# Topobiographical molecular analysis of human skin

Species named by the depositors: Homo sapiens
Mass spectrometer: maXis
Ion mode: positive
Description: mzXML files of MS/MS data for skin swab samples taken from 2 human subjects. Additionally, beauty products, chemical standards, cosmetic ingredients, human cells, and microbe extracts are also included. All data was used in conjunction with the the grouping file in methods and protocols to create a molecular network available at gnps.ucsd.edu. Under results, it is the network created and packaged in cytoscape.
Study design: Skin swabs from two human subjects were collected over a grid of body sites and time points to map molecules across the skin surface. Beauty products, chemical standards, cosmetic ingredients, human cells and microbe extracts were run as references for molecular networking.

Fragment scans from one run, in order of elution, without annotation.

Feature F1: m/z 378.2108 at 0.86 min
> 355.199 : 1000
> 337.188 : 445
> 339.185 : 302
> 338.186 : 243
> 186.029 : 151
> 254.057 : 125
> 189.012 : 120
> 265.085 : 120
> 340.218 : 120
> 358.213 : 118
> 139.008 : 116
> 113.981 : 114
> 250.087 : 114
> 255.098 : 114

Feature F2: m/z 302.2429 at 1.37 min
> 285.281 : 1000
> 283.834 : 428
> 164.170 : 328
> 218.011 : 328
> 286.294 : 328
> 107.095 : 323
> 257.228 : 323
> 300.294 : 323
> 209.193 : 308
> 263.074 : 308
> 260.172 : 279
> 280.203 : 279
> 283.165 : 269
> 191.179 : 264

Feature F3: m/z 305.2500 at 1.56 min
> 305.248 : 1000
> 303.235 : 269
> 285.116 : 267
> 263.902 : 209
> 281.023 : 200
> 265.907 : 187
> 285.283 : 187
> 167.009 : 135
> 288.110 : 135
> 284.150 : 133
> 227.037 : 131
> 122.848 : 130
> 249.048 : 128
> 252.095 : 128

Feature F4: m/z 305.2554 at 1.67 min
> 286.285 : 1000
> 303.242 : 949
> 245.048 : 797
> 285.283 : 797
> 203.081 : 763
> 258.161 : 687
> 265.873 : 602
> 283.051 : 602
> 285.116 : 602
> 224.020 : 593
> 229.969 : 593
> 173.170 : 585
> 289.188 : 576
> 74.965 : 568

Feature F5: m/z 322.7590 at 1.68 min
> 283.265 : 1000
> 265.256 : 716
> 285.285 : 294
> 121.104 : 216
> 267.274 : 165
> 280.033 : 160
> 283.004 : 149
> 284.270 : 139
> 95.087 : 132
> 279.228 : 132
> 149.133 : 130
> 266.275 : 125
> 320.233 : 121
> 321.219 : 121

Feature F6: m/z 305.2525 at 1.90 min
> 305.249 : 1000
> 303.241 : 278
> 285.738 : 153
> 187.878 : 137
> 285.282 : 133
> 229.192 : 127
> 263.872 : 127
> 263.901 : 127
> 233.105 : 114
> 109.103 : 112
> 243.239 : 86
> 258.887 : 80
> 257.238 : 76
> 280.869 : 75

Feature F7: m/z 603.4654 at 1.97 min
> 603.473 : 1000
> 321.215 : 438
> 339.228 : 394
> 357.238 : 345
> 441.224 : 159
> 340.241 : 150
> 362.991 : 150
> 525.292 : 148
> 586.996 : 142
> 322.221 : 124
> 586.432 : 124
> 322.055 : 122
> 535.200 : 119
> 453.137 : 117

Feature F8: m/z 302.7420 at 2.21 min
> 285.286 : 1000
> 241.171 : 892
> 294.913 : 804
> 199.977 : 676
> 270.701 : 676
> 300.201 : 676
> 226.902 : 667
> 265.163 : 618
> 283.265 : 618
> 209.196 : 608
> 217.876 : 598
> 237.251 : 579
> 276.033 : 559
> 283.175 : 559

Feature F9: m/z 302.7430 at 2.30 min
> 285.279 : 1000
> 243.233 : 796
> 281.183 : 759
> 265.104 : 676
> 265.147 : 621
> 201.892 : 583
> 235.093 : 574
> 241.220 : 574
> 176.811 : 565
> 191.181 : 565
> 285.183 : 565
> 261.908 : 556
> 301.144 : 546
> 278.209 : 537

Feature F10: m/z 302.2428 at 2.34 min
> 249.160 : 1000
> 245.902 : 986
> 283.267 : 916
> 285.281 : 901
> 279.029 : 887
> 200.174 : 873
> 266.200 : 859
> 283.171 : 859
> 282.014 : 845
> 190.203 : 817
> 260.869 : 817
> 247.239 : 803
> 262.088 : 803
> 286.923 : 774

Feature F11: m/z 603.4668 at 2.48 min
> 339.224 : 1000
> 321.212 : 458
> 603.470 : 381
> 340.231 : 378
> 322.208 : 249
> 387.070 : 241
> 408.143 : 232
> 452.151 : 206
> 597.487 : 186
> 127.154 : 183
> 258.126 : 183
> 271.989 : 178
> 552.443 : 178
> 296.942 : 175

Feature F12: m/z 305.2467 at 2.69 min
> 305.248 : 1000
> 303.235 : 227
> 286.283 : 216
> 247.896 : 181
> 234.093 : 171
> 222.973 : 166
> 181.169 : 164
> 235.883 : 164
> 210.054 : 149
> 289.232 : 149
> 283.067 : 147
> 247.051 : 145
> 265.039 : 145
> 223.101 : 143

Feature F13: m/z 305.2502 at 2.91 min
> 305.250 : 1000
> 165.923 : 333
> 166.059 : 311
> 303.192 : 295
> 218.869 : 276
> 223.101 : 273
> 164.060 : 269
> 166.090 : 258
> 245.073 : 258
> 247.048 : 258
> 245.119 : 254
> 272.886 : 250
> 227.040 : 246
> 229.089 : 246

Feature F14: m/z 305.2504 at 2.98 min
> 305.249 : 1000
> 303.229 : 299
> 219.066 : 204
> 135.054 : 201
> 181.118 : 196
> 303.258 : 196
> 267.005 : 193
> 288.110 : 190
> 150.133 : 188
> 186.010 : 188
> 228.076 : 188
> 236.091 : 188
> 299.894 : 185
> 125.103 : 182

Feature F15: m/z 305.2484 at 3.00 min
> 305.247 : 1000
> 285.283 : 236
> 301.063 : 210
> 282.091 : 170
> 302.082 : 168
> 172.005 : 166
> 222.996 : 163
> 271.953 : 163
> 259.060 : 159
> 213.017 : 157
> 252.095 : 157
> 121.069 : 155
> 272.130 : 155
> 185.052 : 150

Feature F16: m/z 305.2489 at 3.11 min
> 305.250 : 1000
> 303.235 : 321
> 135.119 : 268
> 303.107 : 236
> 173.066 : 212
> 213.220 : 202
> 130.055 : 194
> 231.000 : 194
> 227.013 : 191
> 241.013 : 191
> 282.188 : 188
> 225.921 : 186
> 263.052 : 183
> 285.113 : 183

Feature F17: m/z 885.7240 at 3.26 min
> 603.473 : 1000
> 339.225 : 777
> 321.217 : 407
> 340.225 : 349
> 357.242 : 202
> 605.471 : 195
> 533.250 : 151
> 342.235 : 149
> 322.215 : 147
> 338.854 : 145
> 559.779 : 139
> 669.755 : 124
> 601.461 : 122
> 604.480 : 122

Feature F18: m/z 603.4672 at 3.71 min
> 339.229 : 1000
> 321.212 : 552
> 357.233 : 243
> 603.475 : 243
> 340.220 : 199
> 322.225 : 194
> 323.218 : 194
> 248.109 : 156
> 152.075 : 152
> 259.124 : 152
> 201.042 : 142
> 338.119 : 131
> 437.014 : 131
> 295.156 : 129

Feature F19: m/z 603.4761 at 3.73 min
> 339.226 : 1000
> 321.212 : 571
> 322.215 : 230
> 603.474 : 221
> 340.226 : 198
> 173.050 : 168
> 259.797 : 159
> 197.082 : 150
> 258.138 : 143
> 580.786 : 138
> 341.250 : 136
> 219.933 : 134
> 323.244 : 131
> 325.204 : 120

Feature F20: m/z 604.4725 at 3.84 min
> 604.478 : 1000
> 321.214 : 545
> 339.225 : 464
> 357.231 : 461
> 322.217 : 341
> 341.238 : 299
> 340.227 : 293
> 457.199 : 213
> 602.950 : 213
> 247.248 : 192
> 455.231 : 189
> 493.326 : 186
> 133.090 : 180
> 311.227 : 177

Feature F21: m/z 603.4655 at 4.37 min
> 321.214 : 1000
> 339.228 : 808
> 357.237 : 678
> 603.472 : 563
> 340.223 : 229
> 587.493 : 192
> 284.277 : 164
> 322.226 : 161
> 525.292 : 161
> 358.239 : 158
> 238.905 : 153
> 335.184 : 153
> 379.762 : 151
> 339.305 : 148

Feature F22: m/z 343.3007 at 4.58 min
> 240.236 : 1000
> 241.234 : 338
> 339.226 : 263
> 321.210 : 209
> 186.116 : 165
> 323.230 : 146
> 230.177 : 144
> 109.103 : 141
> 296.295 : 141
> 343.296 : 139
> 341.268 : 134
> 243.186 : 131
> 260.050 : 124
> 110.979 : 114

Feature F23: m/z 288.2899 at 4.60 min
> 151.010 : 1000
> 154.969 : 984
> 223.077 : 922
> 115.054 : 875
> 211.070 : 875
> 264.315 : 781
> 229.047 : 640

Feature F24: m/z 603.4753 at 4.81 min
> 321.216 : 1000
> 339.221 : 370
> 341.235 : 175
> 322.218 : 165
> 134.044 : 119
> 121.034 : 107
> 320.190 : 91
> 343.219 : 91
> 323.334 : 89
> 341.158 : 89
> 358.235 : 89
> 179.118 : 87
> 339.415 : 87
> 201.079 : 84

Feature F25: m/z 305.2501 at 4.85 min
> 305.249 : 1000
> 262.065 : 203
> 206.206 : 148
> 217.083 : 144
> 243.150 : 142
> 264.079 : 142
> 279.158 : 139
> 111.117 : 137
> 162.011 : 133
> 217.034 : 133
> 234.026 : 133
> 243.087 : 133
> 231.041 : 131
> 264.137 : 131

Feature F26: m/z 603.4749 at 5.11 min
> 321.212 : 1000
> 603.475 : 586
> 339.228 : 574
> 340.228 : 308
> 357.241 : 301
> 322.222 : 192
> 343.219 : 170
> 212.034 : 165
> 268.966 : 160
> 255.162 : 155
> 214.130 : 148
> 497.826 : 145
> 217.116 : 143
> 420.040 : 140

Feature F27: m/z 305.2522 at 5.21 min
> 305.251 : 1000
> 227.062 : 369
> 245.121 : 332
> 303.234 : 241
> 249.116 : 229
> 243.928 : 226
> 248.068 : 226
> 270.888 : 226
> 224.035 : 217
> 199.067 : 214
> 226.094 : 210
> 270.790 : 210
> 289.154 : 210
> 179.910 : 207

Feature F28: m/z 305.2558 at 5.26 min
> 275.108 : 1000
> 283.081 : 929
> 203.073 : 869
> 295.204 : 845
> 264.079 : 810
> 173.053 : 786
> 247.170 : 726
> 286.253 : 726
> 268.145 : 714
> 303.315 : 702
> 283.025 : 691
> 217.078 : 679
> 227.025 : 667
> 267.175 : 643

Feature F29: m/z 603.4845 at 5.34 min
> 339.224 : 1000
> 321.216 : 744
> 322.219 : 346
> 357.231 : 213
> 327.281 : 161
> 358.234 : 161
> 562.598 : 159
> 329.704 : 156
> 586.254 : 156
> 223.065 : 152
> 359.237 : 152
> 430.191 : 140
> 453.158 : 135
> 227.091 : 133

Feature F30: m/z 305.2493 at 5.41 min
> 305.251 : 1000
> 143.008 : 127
> 264.051 : 121
> 252.888 : 109
> 303.186 : 107
> 141.908 : 101
> 264.011 : 99
> 303.228 : 94
> 208.153 : 93
> 197.051 : 88
> 241.115 : 86
> 265.182 : 84
> 122.056 : 81
> 209.058 : 81

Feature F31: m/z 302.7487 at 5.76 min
> 301.145 : 1000
> 285.277 : 625
> 280.919 : 610
> 248.162 : 515
> 137.008 : 500
> 241.251 : 448
> 263.126 : 441
> 256.983 : 434
> 215.054 : 427
> 282.074 : 412
> 138.973 : 404
> 300.318 : 404
> 191.049 : 397
> 240.202 : 397

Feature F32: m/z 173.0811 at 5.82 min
> 173.083 : 1000
> 141.071 : 182
> 162.071 : 146
> 153.972 : 138
> 160.054 : 138
> 139.995 : 123
> 141.992 : 123
> 131.947 : 112
> 152.979 : 112
> 101.127 : 104
> 140.983 : 104
> 154.969 : 102
> 151.979 : 97
> 155.976 : 89

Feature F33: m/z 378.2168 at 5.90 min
> 339.188 : 1000
> 339.228 : 365
> 355.193 : 249
> 338.189 : 235
> 249.056 : 192
> 227.067 : 187
> 357.198 : 177
> 150.980 : 168
> 156.989 : 166
> 154.967 : 153
> 321.209 : 153
> 96.907 : 151
> 241.075 : 149
> 269.103 : 146

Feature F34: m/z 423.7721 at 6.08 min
> 421.237 : 1000
> 422.239 : 483
> 339.225 : 280
> 321.214 : 228
> 253.176 : 186
> 297.989 : 181
> 112.153 : 168
> 195.007 : 154
> 181.861 : 150
> 380.243 : 148
> 342.254 : 145
> 413.206 : 145
> 251.170 : 141
> 321.081 : 139

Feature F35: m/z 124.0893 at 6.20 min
> 124.089 : 1000
> 107.076 : 149
> 122.097 : 137
> 115.964 : 121
> 122.062 : 117
> 122.080 : 96

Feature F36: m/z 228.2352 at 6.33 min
> 228.235 : 1000
> 157.980 : 167
> 196.131 : 167
> 193.158 : 154
> 135.115 : 122
> 209.930 : 122
> 188.930 : 118
> 143.960 : 113
> 151.117 : 109
> 165.964 : 102
> 207.023 : 97
> 189.926 : 93
> 204.185 : 84
> 105.037 : 48

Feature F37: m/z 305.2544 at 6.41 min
> 262.977 : 1000
> 265.198 : 960
> 303.232 : 947
> 226.043 : 920
> 233.166 : 906
> 281.760 : 880
> 285.280 : 840
> 155.008 : 800
> 288.965 : 800
> 219.063 : 773
> 111.121 : 760
> 221.112 : 720
> 236.954 : 707
> 227.025 : 680

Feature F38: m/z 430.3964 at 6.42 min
> 430.394 : 1000
> 311.302 : 273
> 312.298 : 120
> 428.399 : 119
> 276.192 : 70
> 390.152 : 56
> 200.938 : 55
> 257.120 : 51
> 279.185 : 51
> 370.722 : 51
> 428.880 : 51
> 318.807 : 51
> 387.093 : 51
> 195.076 : 50

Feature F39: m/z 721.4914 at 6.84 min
> 721.494 : 1000
> 601.642 : 194
> 649.356 : 175
> 203.878 : 162
> 669.456 : 162
> 716.087 : 156
> 335.169 : 154
> 703.046 : 154
> 227.199 : 151
> 353.240 : 151
> 717.448 : 146
> 509.994 : 143
> 557.001 : 141
> 619.821 : 135

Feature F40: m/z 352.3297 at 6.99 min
> 350.349 : 1000
> 350.275 : 873
> 335.300 : 832
> 331.309 : 429
> 334.307 : 413
> 307.315 : 378
> 318.299 : 367
> 97.932 : 357
> 317.016 : 347
> 324.247 : 347
> 201.079 : 342
> 350.200 : 342
> 223.172 : 337
> 120.940 : 332

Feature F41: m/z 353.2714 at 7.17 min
> 353.271 : 1000
> 338.345 : 356
> 254.253 : 130
> 253.006 : 128
> 351.337 : 121
> 109.988 : 119
> 321.334 : 117
> 226.229 : 111
> 310.310 : 108
> 293.291 : 102
> 338.287 : 100
> 351.252 : 100
> 132.166 : 96
> 303.304 : 95

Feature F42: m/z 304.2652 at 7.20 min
> 304.265 : 1000
> 302.262 : 132
> 135.974 : 122
> 249.135 : 108
> 121.029 : 106
> 284.193 : 100
> 263.917 : 96
> 120.990 : 93
> 133.000 : 87
> 151.024 : 87
> 302.238 : 83
> 113.940 : 80
> 301.125 : 76
> 298.013 : 65

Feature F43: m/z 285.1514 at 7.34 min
> 285.152 : 1000
> 160.016 : 255
> 161.022 : 81
> 283.288 : 40
> 248.244 : 24
> 272.160 : 24
> 123.117 : 23
> 153.135 : 23
> 185.202 : 21
> 265.286 : 20
> 161.171 : 20
> 171.147 : 20
> 276.962 : 20
> 185.154 : 18

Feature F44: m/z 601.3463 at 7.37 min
> 601.344 : 1000
> 477.215 : 367
> 170.997 : 229
> 479.222 : 183
> 339.185 : 179
> 189.006 : 167
> 478.218 : 159
> 471.300 : 133
> 339.222 : 128
> 143.006 : 119
> 140.141 : 113
> 182.994 : 110
> 223.107 : 110
> 172.995 : 104

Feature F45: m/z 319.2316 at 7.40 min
> 319.230 : 1000
> 317.216 : 91
> 176.991 : 49
> 125.136 : 40
> 246.122 : 36
> 194.999 : 30
> 315.027 : 30
> 237.993 : 29
> 271.034 : 29
> 167.021 : 27
> 213.011 : 24
> 276.847 : 23
> 307.053 : 23
> 231.020 : 21

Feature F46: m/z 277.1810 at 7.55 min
> 139.042 : 1000
> 121.031 : 769
> 277.181 : 552
> 235.987 : 246
> 140.048 : 202
> 239.167 : 165
> 254.006 : 147
> 139.153 : 145
> 212.972 : 132
> 231.989 : 127
> 153.060 : 125
> 121.060 : 123
> 213.973 : 121
> 275.121 : 121

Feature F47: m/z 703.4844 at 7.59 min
> 703.487 : 1000
> 446.324 : 76
> 572.659 : 75
> 109.067 : 68
> 337.223 : 66
> 564.515 : 64
> 658.931 : 61
> 335.220 : 60
> 375.942 : 60
> 421.137 : 60
> 659.503 : 60
> 701.949 : 60
> 299.078 : 59
> 351.255 : 59

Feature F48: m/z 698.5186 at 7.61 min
> 351.259 : 1000
> 179.148 : 804
> 321.209 : 772
> 347.084 : 728
> 614.380 : 707
> 241.146 : 663
> 369.260 : 663
> 531.763 : 642
> 695.395 : 631
> 228.211 : 620
> 277.221 : 620
> 518.357 : 609
> 173.867 : 598
> 535.361 : 598

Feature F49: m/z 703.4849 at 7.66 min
> 703.485 : 1000
> 335.224 : 74
> 95.089 : 49
> 496.477 : 32
> 439.692 : 30
> 330.806 : 29
> 391.246 : 29
> 392.257 : 29
> 198.181 : 28
> 520.474 : 28
> 303.925 : 28
> 334.016 : 27
> 139.116 : 26
> 155.145 : 26

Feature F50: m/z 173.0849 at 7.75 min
> 173.082 : 1000
> 138.980 : 130
> 130.162 : 128
> 115.964 : 124
> 171.160 : 106
> 153.060 : 100
> 97.111 : 75
> 94.974 : 69
> 135.932 : 47

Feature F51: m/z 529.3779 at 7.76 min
> 529.381 : 1000
> 526.359 : 256
> 466.901 : 187
> 518.384 : 172
> 147.071 : 167
> 334.169 : 157
> 465.359 : 157
> 424.098 : 152
> 506.115 : 149
> 184.037 : 144
> 359.177 : 144
> 403.203 : 144
> 487.160 : 144
> 399.798 : 142

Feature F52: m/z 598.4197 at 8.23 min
> 595.917 : 1000
> 276.155 : 624
> 157.023 : 556
> 588.457 : 526
> 595.553 : 526
> 254.162 : 511
> 290.977 : 496
> 596.431 : 496
> 244.130 : 459
> 299.261 : 459
> 514.794 : 436
> 291.853 : 406
> 286.057 : 398
> 181.051 : 391

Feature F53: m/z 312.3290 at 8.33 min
> 312.330 : 1000
> 102.094 : 101
> 310.255 : 76
> 223.024 : 52
> 289.273 : 48

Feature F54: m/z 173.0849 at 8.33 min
> 173.083 : 1000
> 141.099 : 102
> 144.939 : 93
> 140.979 : 85
> 171.160 : 76
> 113.025 : 67
> 155.105 : 66

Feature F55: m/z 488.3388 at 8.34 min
> 488.341 : 1000
> 486.359 : 211
> 485.868 : 193
> 465.106 : 124
> 485.323 : 122
> 477.352 : 114
> 319.191 : 112
> 485.362 : 104
> 284.810 : 102
> 340.992 : 99
> 477.854 : 96
> 293.218 : 91
> 485.133 : 91
> 406.348 : 89

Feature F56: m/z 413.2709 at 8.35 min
> 413.273 : 1000
> 301.147 : 159
> 219.986 : 76
> 379.115 : 72
> 371.146 : 68
> 411.267 : 65
> 411.307 : 63
> 366.368 : 62
> 411.348 : 62
> 302.145 : 60
> 367.397 : 60
> 163.989 : 55
> 335.738 : 55
> 305.167 : 53

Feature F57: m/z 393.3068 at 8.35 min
> 393.302 : 1000
> 149.030 : 478
> 150.028 : 356
> 271.179 : 195
> 93.044 : 184
> 383.797 : 169
> 261.100 : 146
> 262.207 : 120
> 391.139 : 108
> 387.735 : 102
> 390.718 : 85
> 389.865 : 79
> 334.172 : 73
> 121.908 : 70

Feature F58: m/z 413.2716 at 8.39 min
> 413.272 : 1000
> 301.143 : 124
> 337.336 : 78
> 370.990 : 75
> 366.376 : 69
> 411.315 : 68
> 367.382 : 65
> 399.703 : 63
> 411.358 : 62
> 182.994 : 54
> 302.152 : 54
> 411.247 : 54
> 411.154 : 50
> 227.826 : 48

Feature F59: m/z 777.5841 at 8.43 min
> 777.576 : 1000
> 704.872 : 132
> 255.235 : 123
> 279.045 : 118
> 539.336 : 118
> 384.198 : 110
> 773.504 : 108
> 638.166 : 106
> 167.058 : 103
> 97.066 : 99
> 385.232 : 95
> 414.282 : 95
> 447.867 : 95
> 360.339 : 93

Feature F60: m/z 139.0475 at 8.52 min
> 121.032 : 1000
> 122.032 : 72
> 123.139 : 38

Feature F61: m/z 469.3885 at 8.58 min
> 469.391 : 1000
> 467.338 : 152
> 467.264 : 72
> 242.860 : 64
> 391.343 : 64
> 437.142 : 63
> 466.329 : 59
> 466.823 : 59
> 424.746 : 57
> 449.886 : 57
> 321.066 : 56
> 173.079 : 54
> 322.165 : 54
> 327.223 : 54

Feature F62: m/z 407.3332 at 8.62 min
> 360.327 : 1000
> 407.336 : 525
> 361.334 : 438
> 405.328 : 275
> 210.193 : 249
> 362.912 : 204
> 95.089 : 196
> 405.198 : 196
> 270.793 : 174
> 405.270 : 147
> 339.349 : 124
> 370.757 : 83

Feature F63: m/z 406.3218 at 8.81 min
> 360.323 : 1000
> 194.999 : 448
> 365.174 : 342
> 404.358 : 336
> 358.322 : 329
> 361.337 : 316
> 404.309 : 316
> 236.210 : 283
> 325.211 : 276
> 224.169 : 270
> 362.912 : 178
> 360.267 : 165
> 381.120 : 145
> 404.198 : 125

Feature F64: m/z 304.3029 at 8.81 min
> 215.883 : 1000
> 302.176 : 970
> 122.060 : 851
> 219.181 : 836
> 262.897 : 776
> 304.303 : 776
> 154.830 : 746
> 250.163 : 746
> 302.248 : 732
> 263.129 : 702
> 285.113 : 687
> 202.900 : 627
> 247.104 : 537

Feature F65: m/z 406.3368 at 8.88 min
> 406.335 : 1000
> 404.202 : 274
> 360.328 : 241
> 361.328 : 235
> 188.048 : 156
> 349.274 : 148
> 259.797 : 139
> 346.984 : 135
> 298.986 : 126
> 82.927 : 124
> 404.238 : 115
> 222.213 : 111
> 134.962 : 109
> 119.087 : 104

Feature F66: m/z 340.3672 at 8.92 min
> 340.362 : 1000
> 338.346 : 334
> 226.256 : 94
> 103.097 : 80
> 213.223 : 80
> 323.334 : 77
> 178.908 : 74
> 321.320 : 71
> 310.770 : 70
> 203.841 : 67
> 223.208 : 67
> 240.248 : 67
> 232.010 : 66
> 144.984 : 65

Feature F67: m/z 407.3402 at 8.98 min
> 360.331 : 1000
> 407.337 : 623
> 361.328 : 468
> 105.070 : 300
> 226.022 : 264
> 309.219 : 259
> 405.344 : 245
> 149.022 : 209
> 364.247 : 205
> 198.829 : 186
> 124.088 : 177
> 210.193 : 150
> 360.430 : 114

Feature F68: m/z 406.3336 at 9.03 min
> 406.336 : 1000
> 360.326 : 213
> 361.342 : 121
> 301.260 : 74
> 262.258 : 72
> 166.960 : 66
> 242.829 : 62
> 404.278 : 62
> 404.394 : 57
> 297.261 : 56
> 362.334 : 51
> 123.844 : 50
> 363.048 : 44
> 147.080 : 41

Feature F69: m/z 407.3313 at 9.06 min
> 360.322 : 1000
> 407.331 : 781
> 361.331 : 458
> 133.083 : 403
> 134.099 : 343
> 391.772 : 333
> 316.938 : 324
> 265.273 : 299
> 237.067 : 279
> 355.942 : 279
> 264.279 : 264
> 360.366 : 264
> 405.254 : 249
> 173.102 : 244

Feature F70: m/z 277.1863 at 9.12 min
> 235.859 : 1000
> 149.097 : 982
> 253.040 : 963
> 275.128 : 926
> 219.078 : 870
> 207.109 : 759
> 275.300 : 555
> 259.095 : 407

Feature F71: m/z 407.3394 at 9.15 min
> 360.327 : 1000
> 361.331 : 511
> 364.327 : 411
> 347.181 : 344
> 405.162 : 328
> 349.200 : 322
> 407.343 : 300
> 360.279 : 294
> 249.141 : 261
> 257.241 : 189
> 396.175 : 161
> 363.674 : 128
> 388.158 : 111

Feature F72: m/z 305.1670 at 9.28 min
> 165.079 : 1000
> 219.169 : 935
> 195.046 : 919
> 285.819 : 919
> 288.272 : 838
> 303.124 : 758
> 264.884 : 661
> 303.186 : 613
> 231.069 : 580

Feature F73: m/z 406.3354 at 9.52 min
> 406.336 : 1000
> 360.330 : 396
> 205.184 : 130
> 363.310 : 115
> 217.086 : 104
> 361.334 : 104
> 241.063 : 101
> 404.342 : 92
> 327.270 : 90
> 316.297 : 88
> 389.300 : 88
> 266.178 : 74
> 374.316 : 67
> 358.299 : 63

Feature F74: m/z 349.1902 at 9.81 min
> 349.187 : 1000
> 233.075 : 104
> 260.316 : 99
> 159.027 : 85
> 185.866 : 83
> 347.314 : 83
> 307.253 : 82
> 302.238 : 78
> 347.142 : 78
> 307.155 : 76
> 107.086 : 72
> 217.069 : 71
> 296.730 : 71
> 265.967 : 69

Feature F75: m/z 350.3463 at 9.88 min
> 350.346 : 1000
> 348.263 : 81
> 135.119 : 78
> 198.195 : 77
> 286.310 : 72
> 341.095 : 72
> 202.834 : 68
> 348.330 : 65
> 226.956 : 62
> 214.967 : 60
> 281.934 : 60
> 107.971 : 59
> 298.082 : 58
> 115.879 : 57
